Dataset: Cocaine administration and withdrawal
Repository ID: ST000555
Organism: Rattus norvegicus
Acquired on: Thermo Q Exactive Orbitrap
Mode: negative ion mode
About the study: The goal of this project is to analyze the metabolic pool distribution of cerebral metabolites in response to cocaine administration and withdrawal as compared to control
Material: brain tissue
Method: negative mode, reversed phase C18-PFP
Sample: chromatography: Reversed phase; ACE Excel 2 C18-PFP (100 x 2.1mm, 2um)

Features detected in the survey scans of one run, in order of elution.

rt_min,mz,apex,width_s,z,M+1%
5.92,376.3,7.1e3,4,-,-
5.92,813.0,6.9e3,8,-,-
5.92,753.4,6.5e3,3,-,-
5.92,725.8,5.9e3,7,-,-
5.92,501.3,5.7e3,8,-,-
5.92,985.2,5.6e3,5,-,-
5.92,659.2,3.6e4,5,-,-
5.92,368.3,3.4e4,2,1,40
5.92,889.5,3.0e4,8,-,-
5.92,645.3,2.8e4,3,-,-
5.92,367.4,2.7e4,5,-,-
5.92,657.8,1.8e4,8,-,-
5.92,926.4,1.7e4,4,1,90
5.92,801.2,1.4e4,3,-,-
5.92,908.3,1.3e4,3,-,-
5.92,326.4,1.3e4,6,-,-
5.92,917.4,1.3e4,6,-,-
5.92,892.6,1.2e4,5,1,74
5.92,940.4,1.2e4,8,-,-
5.92,601.2,1.2e4,4,-,-
5.92,666.1,9.6e3,4,-,-
5.92,299.3,9.5e3,6,-,-
5.92,957.0,8.8e3,4,-,-
5.92,435.3,5.6e3,6,-,-
5.93,337.4,3.1e4,3,1,36
5.93,377.2,1.6e4,2,-,-
5.93,987.8,1.5e4,3,-,-
5.93,795.1,1.5e4,5,-,-
5.93,420.5,1.2e4,3,-,-
5.93,667.2,9.8e3,4,-,-
5.93,740.4,9.7e3,4,-,-
5.93,693.8,8.5e3,2,-,-
5.93,703.4,8.1e3,3,-,-
5.93,809.1,7.7e3,3,-,-
5.93,604.5,6.8e3,8,-,-
5.93,523.4,6.7e3,13,-,-
5.93,720.6,6.4e3,5,-,-
5.94,659.8,3.4e4,14,-,-
5.94,403.4,3.4e4,22,-,-
5.94,930.2,2.6e4,21,-,-
